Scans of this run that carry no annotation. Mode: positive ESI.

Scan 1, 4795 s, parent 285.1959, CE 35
[
97.046:5
124.940:8
142.069:68
144.038:100
161.005:25
187.017:2
222.854:2
225.101:2
227.238:2
238.960:2
257.321:2
258.046:4
268.287:16
270.131:5
]

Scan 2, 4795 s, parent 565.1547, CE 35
[
271.099:100
309.271:2
391.290:1
394.948:1
403.046:3
405.273:1
433.014:51
505.430:2
546.483:2
547.366:3
]

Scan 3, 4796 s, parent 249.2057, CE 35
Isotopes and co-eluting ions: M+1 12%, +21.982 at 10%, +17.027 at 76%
[
100.879:8
114.863:35
116.967:14
132.834:2
172.999:100
174.862:10
189.037:1
190.986:5
192.988:3
203.006:1
221.140:2
231.050:14
232.193:2
234.036:2
]

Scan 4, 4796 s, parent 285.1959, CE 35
[
125.138:8
142.073:65
143.024:3
143.996:100
160.913:21
222.993:2
239.075:2
253.190:2
257.005:2
258.018:4
267.140:16
268.136:17
270.104:5
271.049:2
]

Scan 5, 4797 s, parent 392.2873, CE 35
[
149.016:100
150.007:30
166.868:17
167.904:11
191.164:8
231.119:13
261.195:9
278.797:12
279.919:31
296.203:8
348.215:15
356.270:9
374.287:28
375.039:25
]

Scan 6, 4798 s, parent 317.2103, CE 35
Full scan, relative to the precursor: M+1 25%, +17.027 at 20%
[
119.092:21
147.039:20
151.080:9
175.066:8
181.118:6
189.148:71
207.206:12
223.168:13
232.961:39
237.198:12
257.207:8
281.218:26
299.133:100
300.196:8
]

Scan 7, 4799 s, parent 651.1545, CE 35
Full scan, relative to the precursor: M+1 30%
[
271.038:100
272.035:93
403.304:4
404.031:4
433.476:7
434.099:3
475.193:3
476.055:3
479.251:4
519.524:41
520.189:73
566.174:7
633.515:12
634.574:6
]

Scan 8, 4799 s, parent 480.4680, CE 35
[
263.315:4
265.162:6
283.107:4
337.231:7
338.352:9
339.351:37
405.821:9
419.104:11
420.474:5
423.389:16
445.007:5
462.229:100
463.404:13
465.392:4
]

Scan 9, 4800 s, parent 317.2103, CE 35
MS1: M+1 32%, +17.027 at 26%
[
118.994:12
137.088:5
147.074:23
175.119:6
189.053:63
207.179:5
221.165:6
223.158:12
231.156:5
233.008:20
237.076:5
243.127:6
281.162:18
299.144:100
]

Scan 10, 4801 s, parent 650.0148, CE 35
[
271.141:72
272.205:24
329.071:21
440.206:13
445.218:13
475.130:27
533.147:14
535.486:17
589.432:22
591.223:19
593.372:30
614.129:21
631.462:100
632.385:22
]

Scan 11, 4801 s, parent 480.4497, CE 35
[
291.157:6
297.107:4
335.245:3
339.255:30
346.003:5
388.329:5
399.157:3
419.207:5
423.293:6
444.708:9
459.944:4
462.333:100
463.319:10
465.072:6
]

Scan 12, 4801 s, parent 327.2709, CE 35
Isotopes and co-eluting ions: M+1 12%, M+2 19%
[
135.066:5
171.137:4
175.091:7
187.130:4
219.151:8
237.156:18
250.929:15
252.899:36
255.066:15
283.101:8
293.222:4
297.219:8
300.778:4
311.157:100
]

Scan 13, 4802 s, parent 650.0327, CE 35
[
271.009:81
294.865:25
305.184:22
323.153:21
391.480:22
419.194:19
449.416:27
475.097:22
485.374:19
535.240:24
589.219:21
590.020:18
631.320:100
632.434:44
]

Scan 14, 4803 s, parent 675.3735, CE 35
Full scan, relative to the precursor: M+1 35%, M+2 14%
[
430.266:9
499.400:16
500.375:38
501.359:9
515.423:12
534.714:21
535.519:18
548.401:9
566.326:28
583.700:9
584.542:26
602.510:11
640.375:19
658.251:100
]

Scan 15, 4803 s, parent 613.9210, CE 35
[
265.046:28
308.970:28
313.274:24
380.316:24
384.723:46
467.374:23
485.222:22
526.363:17
532.765:16
579.301:21
581.199:39
595.199:100
596.266:32
602.737:19
]

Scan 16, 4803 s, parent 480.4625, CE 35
[
307.249:7
337.334:24
339.147:31
339.785:6
349.677:6
392.716:12
406.444:8
420.228:6
421.216:11
423.346:6
444.490:6
462.256:100
463.276:10
465.373:6
]

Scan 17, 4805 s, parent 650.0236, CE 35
[
270.915:24
272.045:15
322.101:12
345.095:14
367.357:14
447.204:15
475.081:33
576.567:10
590.505:11
592.898:16
593.531:17
613.452:12
631.383:100
632.120:20
]

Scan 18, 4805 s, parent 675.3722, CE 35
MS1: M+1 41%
[
499.587:9
500.499:24
501.436:8
515.521:15
535.411:27
548.409:15
558.159:8
565.316:15
566.457:25
584.397:46
602.248:13
632.462:8
640.494:34
658.305:100
]

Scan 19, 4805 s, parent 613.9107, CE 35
[
307.050:51
323.384:45
367.405:42
394.287:37
397.257:35
425.296:76
481.327:47
525.281:35
526.642:38
535.668:37
554.089:50
577.905:35
595.221:100
596.154:65
]

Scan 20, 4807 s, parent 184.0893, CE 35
[
100.042:3
112.033:4
120.061:4
125.049:5
135.964:7
137.924:12
138.833:3
141.970:8
142.883:14
148.095:40
156.093:11
165.981:100
167.052:3
169.024:4
]

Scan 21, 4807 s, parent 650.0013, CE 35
[
254.185:18
271.251:97
272.214:30
321.225:14
408.486:15
457.058:21
475.302:22
490.468:14
505.565:18
561.378:19
589.409:35
617.519:44
631.410:100
632.497:63
]

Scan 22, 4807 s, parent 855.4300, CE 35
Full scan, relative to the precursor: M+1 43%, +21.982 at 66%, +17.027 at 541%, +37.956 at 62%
[
363.332:58
379.077:33
469.165:26
479.210:30
509.320:24
523.250:30
548.188:22
563.654:60
662.823:21
692.883:28
693.614:29
777.126:26
797.688:45
837.478:100
]

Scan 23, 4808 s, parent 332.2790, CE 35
[
107.041:12
190.988:71
197.222:7
217.168:11
255.165:21
268.964:20
272.252:15
286.895:10
288.348:7
289.170:9
297.164:60
301.021:19
314.284:92
315.081:100
]

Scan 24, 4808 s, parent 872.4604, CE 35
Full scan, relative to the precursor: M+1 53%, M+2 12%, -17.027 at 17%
[
359.073:6
499.318:49
500.686:7
553.349:6
565.474:5
591.176:4
609.554:4
621.553:5
639.491:33
657.422:94
675.188:100
692.127:6
710.517:10
819.490:9
]

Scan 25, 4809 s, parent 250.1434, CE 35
[
117.991:7
123.045:8
135.919:13
173.026:12
173.959:33
190.089:14
193.901:9
200.033:10
204.027:49
217.979:16
222.047:58
232.090:100
233.053:22
235.278:9
]

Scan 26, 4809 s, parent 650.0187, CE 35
[
271.169:82
287.139:21
297.125:20
365.292:41
373.267:19
465.345:19
517.219:31
519.902:68
537.415:32
589.451:31
603.189:21
614.891:26
631.452:100
632.537:72
]

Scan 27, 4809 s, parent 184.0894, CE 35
[
60.090:5
69.990:4
85.959:10
97.098:3
101.029:3
130.091:4
137.993:11
139.916:4
142.124:6
143.000:10
147.029:6
147.939:37
156.031:7
166.031:100
]

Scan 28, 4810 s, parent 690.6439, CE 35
[
207.033:29
427.170:30
461.363:31
491.493:34
517.893:29
524.912:50
554.730:42
608.323:38
631.827:31
632.551:46
644.747:95
671.825:100
672.471:42
673.637:53
]

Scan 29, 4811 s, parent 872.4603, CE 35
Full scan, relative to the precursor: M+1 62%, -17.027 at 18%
[
481.316:6
487.150:4
499.472:35
501.482:4
583.089:4
621.448:6
639.509:4
657.414:76
675.356:100
692.514:5
710.416:14
757.714:5
819.392:12
837.027:7
]

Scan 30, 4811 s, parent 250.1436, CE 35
[
173.050:20
174.040:56
176.137:15
180.123:21
190.120:10
192.025:6
204.175:24
206.097:8
218.123:11
219.058:7
222.255:42
232.147:100
233.015:24
234.983:23
]

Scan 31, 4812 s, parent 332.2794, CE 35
[
169.971:11
190.978:86
227.021:14
254.162:15
255.152:21
272.133:31
291.696:13
296.054:16
297.170:82
304.140:14
314.138:81
315.002:100
319.924:11
323.196:12
]

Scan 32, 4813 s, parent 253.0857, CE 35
[
128.933:12
151.014:100
169.088:4
185.162:4
193.043:5
197.056:7
207.122:11
209.051:4
211.171:11
217.226:8
225.093:21
234.046:7
235.138:48
238.146:20
]

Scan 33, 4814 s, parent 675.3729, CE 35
[
499.386:44
500.311:12
501.461:9
519.409:9
529.357:10
533.465:25
534.355:30
547.320:13
565.282:17
583.295:26
601.513:9
621.237:10
639.307:20
657.316:100
]

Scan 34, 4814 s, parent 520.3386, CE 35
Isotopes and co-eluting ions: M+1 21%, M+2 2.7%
[
184.030:100
184.997:18
336.393:1
435.346:1
477.504:2
502.598:9
503.403:70
504.495:1
]

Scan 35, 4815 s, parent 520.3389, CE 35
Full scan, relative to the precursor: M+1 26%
[
183.966:100
185.101:19
271.082:1
336.274:1
503.326:89
]

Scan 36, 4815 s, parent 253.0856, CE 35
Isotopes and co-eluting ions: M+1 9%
[
122.873:4
129.021:12
150.952:100
169.031:4
179.136:5
195.028:9
207.233:7
209.254:5
211.193:12
217.110:8
224.065:4
225.237:26
235.124:42
238.127:34
]

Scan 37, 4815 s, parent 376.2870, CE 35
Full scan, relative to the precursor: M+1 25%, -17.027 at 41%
[
123.037:13
133.006:27
151.148:24
166.110:14
202.071:13
269.218:25
281.948:33
316.295:13
319.039:25
332.324:13
333.119:17
341.267:56
358.234:100
359.153:31
]

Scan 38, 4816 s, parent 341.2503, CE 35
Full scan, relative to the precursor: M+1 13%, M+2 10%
[
109.010:2
121.047:3
135.061:4
147.037:2
149.013:5
160.997:2
175.116:2
177.121:2
191.027:2
243.133:5
245.248:2
247.303:4
305.266:3
323.201:100
]

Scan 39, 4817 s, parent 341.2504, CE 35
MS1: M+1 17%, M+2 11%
[
120.989:3
135.020:3
149.107:5
157.017:2
160.999:2
174.941:2
177.122:2
217.168:2
231.189:2
243.146:3
247.208:5
299.066:2
305.303:2
323.192:100
]

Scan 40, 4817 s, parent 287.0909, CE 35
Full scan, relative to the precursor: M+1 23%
[
200.999:3
202.932:100
215.036:1
255.172:1
269.177:1
278.280:1
]

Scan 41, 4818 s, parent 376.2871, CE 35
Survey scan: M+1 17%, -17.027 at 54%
[
150.986:56
168.125:16
225.123:13
256.179:18
297.210:12
298.850:12
317.383:50
326.258:26
341.366:67
357.694:39
358.369:100
359.017:18
360.101:13
366.838:21
]

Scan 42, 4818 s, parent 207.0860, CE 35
[
68.948:7
89.005:16
110.980:13
128.872:43
133.001:49
145.015:28
146.877:34
149.074:7
150.979:92
161.112:5
176.039:33
177.028:15
178.958:12
189.061:100
]

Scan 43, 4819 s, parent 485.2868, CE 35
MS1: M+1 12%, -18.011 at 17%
[
207.257:27
261.851:24
265.063:52
277.063:28
309.202:26
324.889:28
329.365:25
353.290:50
371.193:21
426.350:37
427.252:22
453.506:42
461.869:26
467.471:100
]

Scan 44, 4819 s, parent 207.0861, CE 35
[
69.023:7
88.954:14
110.963:9
133.023:35
145.071:28
146.968:28
151.024:74
161.112:7
164.989:4
176.141:28
177.062:7
178.973:9
189.077:100
192.107:6
]

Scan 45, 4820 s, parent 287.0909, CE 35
[
200.931:2
202.938:100
214.970:2
255.065:1
268.258:1
269.255:1
278.259:1
]

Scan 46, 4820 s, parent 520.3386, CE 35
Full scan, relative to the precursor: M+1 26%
[
184.060:83
185.033:36
186.078:26
295.339:1
502.591:2
503.360:9
504.411:100
513.271:1
]

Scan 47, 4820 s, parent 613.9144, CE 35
[
286.316:26
323.119:36
383.292:28
397.356:27
411.953:26
423.725:29
425.268:26
481.454:30
483.409:34
497.537:38
539.243:67
553.273:42
595.255:100
596.553:62
]

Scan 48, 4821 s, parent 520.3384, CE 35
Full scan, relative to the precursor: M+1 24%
[
184.041:100
185.048:44
186.079:27
467.234:1
492.320:1
502.534:4
504.321:100
505.361:1
]

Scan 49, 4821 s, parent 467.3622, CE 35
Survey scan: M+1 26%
[
234.272:100
295.114:9
307.082:8
323.239:11
326.060:13
337.248:10
353.358:14
393.301:13
405.487:12
407.153:23
412.341:14
431.184:9
449.281:41
450.207:13
]

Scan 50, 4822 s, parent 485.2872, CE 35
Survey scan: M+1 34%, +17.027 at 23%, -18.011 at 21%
[
277.217:44
295.362:40
329.338:74
353.360:98
355.100:55
363.216:69
367.342:41
372.183:36
395.158:45
397.360:45
410.674:37
438.734:52
443.839:52
467.403:100
]

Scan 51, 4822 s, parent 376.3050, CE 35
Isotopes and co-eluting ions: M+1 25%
[
153.098:22
219.204:27
262.906:20
270.164:30
281.068:20
317.244:25
320.062:26
327.333:38
332.273:21
341.099:47
345.127:19
348.225:24
358.178:100
359.162:56
]

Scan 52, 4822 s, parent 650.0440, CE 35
[
271.203:46
272.242:17
336.972:13
435.521:22
487.420:38
517.262:26
518.143:20
561.158:12
583.345:12
593.485:15
612.864:26
613.573:17
631.429:100
632.474:31
]

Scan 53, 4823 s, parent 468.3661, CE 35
[
233.995:19
334.283:20
356.233:41
376.299:20
388.116:20
394.302:29
396.218:37
407.227:24
410.009:51
433.464:33
436.346:31
448.205:21
450.246:100
451.391:51
]

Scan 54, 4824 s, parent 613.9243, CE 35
[
283.206:55
325.362:70
359.335:76
400.930:42
441.212:46
481.460:67
497.334:47
541.516:47
555.379:46
567.487:61
576.415:45
581.150:56
595.227:100
596.198:69
]

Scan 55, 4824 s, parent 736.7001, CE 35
[
270.946:46
282.901:18
340.415:18
504.757:18
512.343:17
539.412:25
595.408:19
643.376:16
649.583:17
679.469:24
691.606:17
701.370:100
718.334:60
719.572:64
]

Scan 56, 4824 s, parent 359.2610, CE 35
[
108.922:2
177.016:2
204.824:3
209.160:2
247.083:5
255.088:3
265.202:8
287.274:3
313.118:2
315.015:2
331.332:3
340.394:15
341.272:100
342.416:2
]

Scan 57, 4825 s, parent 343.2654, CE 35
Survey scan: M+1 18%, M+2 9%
[
150.968:2
205.166:2
243.174:2
307.254:2
325.188:100
]

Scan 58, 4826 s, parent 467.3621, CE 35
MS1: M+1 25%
[
234.192:77
235.168:100
246.285:28
271.328:29
376.359:36
379.769:22
380.403:30
388.361:23
406.001:32
409.246:38
418.242:28
426.347:25
450.334:52
459.756:25
]

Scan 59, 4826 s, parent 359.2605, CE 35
[
123.120:2
227.223:2
239.052:2
265.229:4
285.274:2
295.313:2
303.300:2
304.995:3
315.097:3
322.853:3
327.234:2
331.409:2
341.159:100
342.178:5
]

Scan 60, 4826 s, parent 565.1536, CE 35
[
207.143:1
271.159:100
355.122:1
403.168:2
423.251:1
433.063:47
438.903:5
440.003:2
463.432:1
477.019:1
479.151:1
507.367:2
546.355:3
547.359:3
]

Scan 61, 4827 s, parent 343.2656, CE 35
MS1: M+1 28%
[
151.036:2
205.114:2
243.204:1
307.322:2
325.215:100
]

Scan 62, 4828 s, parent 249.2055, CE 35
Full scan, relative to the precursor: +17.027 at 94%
[
100.919:13
174.811:33
191.063:47
203.141:23
205.984:16
207.022:23
219.155:40
220.995:55
228.038:36
228.876:20
231.124:100
232.156:14
234.056:50
236.111:14
]

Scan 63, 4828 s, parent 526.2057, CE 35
[
235.072:17
308.151:16
318.111:31
352.177:13
368.407:35
407.969:17
425.270:13
437.281:22
438.239:26
468.388:16
477.186:18
499.452:16
508.144:43
509.004:100
]

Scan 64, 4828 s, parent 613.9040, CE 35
[
326.319:63
341.098:56
365.367:50
367.264:86
417.122:100
425.479:53
465.332:65
481.375:82
507.188:59
531.299:54
539.105:53
553.421:73
555.239:85
596.626:57
]

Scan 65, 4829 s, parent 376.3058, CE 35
[
149.117:93
150.930:78
215.249:53
240.277:55
255.256:93
276.103:56
316.278:50
317.237:72
319.334:76
341.338:100
358.224:100
359.058:50
367.180:55
367.791:62
]

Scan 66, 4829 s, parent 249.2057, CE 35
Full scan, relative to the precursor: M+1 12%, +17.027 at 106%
[
115.018:21
172.892:100
174.981:12
178.082:12
189.176:16
191.043:16
207.229:18
221.153:31
222.281:11
228.263:26
231.089:66
232.093:15
233.991:16
241.244:33
]

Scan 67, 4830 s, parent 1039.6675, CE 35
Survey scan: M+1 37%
[
502.335:26
519.096:1
520.244:100
520.876:4
534.346:8
638.686:2
644.218:2
703.289:15
923.263:2
980.092:2
1007.361:2
1021.796:1
]

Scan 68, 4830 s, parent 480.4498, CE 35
[
312.036:21
319.274:14
338.236:25
350.322:20
353.934:17
387.157:20
417.115:27
423.490:53
435.226:15
444.235:26
445.464:16
450.017:28
462.518:100
463.355:15
]

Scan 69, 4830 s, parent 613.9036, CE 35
[
283.230:64
379.123:79
388.194:48
423.961:48
435.268:73
458.193:67
479.266:57
481.262:68
499.383:86
539.230:100
553.370:60
585.395:91
595.339:85
596.327:92
]

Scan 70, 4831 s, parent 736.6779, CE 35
[
294.320:42
345.347:36
434.480:78
463.275:39
528.025:57
542.364:38
555.457:39
574.240:43
586.611:100
645.482:35
677.396:37
690.161:51
718.262:95
719.159:87
]

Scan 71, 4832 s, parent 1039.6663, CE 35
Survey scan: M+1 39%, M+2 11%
[
307.866:2
482.080:1
492.869:1
502.429:50
520.288:100
534.332:13
644.122:1
685.136:4
703.139:9
785.106:1
877.222:2
967.263:4
980.699:4
983.312:1
]

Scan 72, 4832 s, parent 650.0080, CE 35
[
235.002:33
271.079:31
427.140:27
431.117:29
535.358:49
540.354:24
559.364:49
575.376:27
589.532:44
593.387:46
614.150:31
631.205:100
631.861:48
632.462:62
]

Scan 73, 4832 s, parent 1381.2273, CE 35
[
794.395:43
807.919:98
1049.411:35
1174.394:52
1218.621:100
]

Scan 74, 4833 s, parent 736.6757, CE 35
[
271.213:100
297.370:44
395.142:29
416.171:30
439.067:51
449.395:47
575.118:49
605.029:34
618.404:32
658.596:40
660.281:79
693.991:34
718.118:68
718.988:41
]

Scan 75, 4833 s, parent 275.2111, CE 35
[
154.998:8
159.203:8
174.998:10
179.064:16
189.131:9
193.038:8
201.047:11
217.097:32
229.156:26
233.038:18
239.090:22
247.258:18
257.146:100
263.074:11
]

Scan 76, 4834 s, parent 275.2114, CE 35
[
149.010:12
159.028:11
174.805:11
179.077:12
217.259:33
218.929:27
229.011:19
231.015:13
239.094:31
240.157:15
247.126:31
257.072:100
257.999:12
266.153:19
]

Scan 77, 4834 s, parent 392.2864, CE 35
[
149.013:100
150.023:37
167.820:12
246.087:12
261.217:13
280.288:13
283.179:9
300.195:15
313.134:12
334.722:15
356.983:14
362.873:11
374.156:45
375.098:30
]

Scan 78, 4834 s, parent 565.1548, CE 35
[
221.040:2
271.051:100
309.049:1
313.118:1
365.078:3
403.072:2
433.132:46
438.944:5
439.863:1
505.259:1
546.490:3
547.357:2
]

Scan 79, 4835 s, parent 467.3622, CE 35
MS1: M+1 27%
[
234.207:25
295.214:51
310.823:36
313.358:47
329.259:24
383.000:26
395.200:62
411.268:45
423.313:26
425.120:27
428.052:44
433.290:62
451.399:100
452.288:24
]

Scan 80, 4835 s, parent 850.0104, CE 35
[
329.110:42
347.104:22
441.311:28
455.240:26
544.176:33
577.101:26
669.217:35
670.564:37
675.396:23
677.314:22
713.922:33
831.161:100
831.872:32
832.549:30
]

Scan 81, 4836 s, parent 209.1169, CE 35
[
121.052:1
149.027:1
167.993:38
177.005:7
178.047:2
181.098:11
191.060:1
194.036:100
]

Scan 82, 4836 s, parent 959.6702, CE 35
[
373.287:25
519.080:54
583.073:41
597.439:46
631.193:26
697.411:27
779.782:28
797.383:62
825.397:100
830.296:38
855.329:20
915.241:68
]

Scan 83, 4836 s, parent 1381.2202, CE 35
[
1336.734:81
1362.491:53
1363.696:100
]

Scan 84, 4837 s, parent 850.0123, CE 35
[
469.262:79
502.675:45
505.336:42
591.485:49
593.614:46
613.407:44
646.745:67
695.770:49
709.977:44
772.712:53
790.359:42
791.720:100
805.472:57
831.158:63
]

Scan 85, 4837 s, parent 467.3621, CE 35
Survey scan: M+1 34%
[
235.140:14
281.297:12
295.166:12
307.103:13
381.210:15
395.167:15
409.333:31
428.197:12
433.227:19
438.272:11
439.338:15
451.285:100
452.740:10
455.205:11
]

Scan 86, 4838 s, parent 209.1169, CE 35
[
121.014:1
149.061:2
162.075:1
167.173:2
168.065:41
177.001:7
178.089:2
181.080:13
191.150:1
194.028:100
]

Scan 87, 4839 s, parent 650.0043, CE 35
[
223.072:18
271.135:100
275.999:18
333.156:23
399.246:23
403.190:43
487.280:39
561.226:20
589.195:28
591.421:20
593.307:25
613.215:19
631.323:83
632.144:38
]

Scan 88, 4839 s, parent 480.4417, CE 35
[
177.200:30
206.891:40
253.234:40
265.972:41
291.146:31
339.236:38
351.231:45
393.440:44
420.382:37
423.314:59
435.895:32
437.286:41
462.237:100
463.291:66
]

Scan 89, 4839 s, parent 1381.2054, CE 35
[
768.544:71
839.763:69
961.461:47
1363.607:100
]

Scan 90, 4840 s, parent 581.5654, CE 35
[
221.840:24
237.073:28
307.168:20
393.244:23
407.245:22
442.876:33
461.256:26
465.462:23
493.059:33
521.174:55
523.512:23
534.985:36
537.224:23
563.366:100
]

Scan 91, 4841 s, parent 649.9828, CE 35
[
207.255:25
210.992:17
271.108:100
313.112:16
367.226:17
461.415:20
475.064:28
487.469:35
516.986:29
591.121:25
595.543:16
614.266:21
631.573:36
632.455:20
]

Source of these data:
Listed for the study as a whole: Petroselinum crispum, blank sample
Instrument: LTQ-FT (Thermo Fisher Scientific)
This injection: treatment: greenhouse grown; tissue: shoot; cultivar: Paramount
Project: LC-MS analysis of parsley
Repository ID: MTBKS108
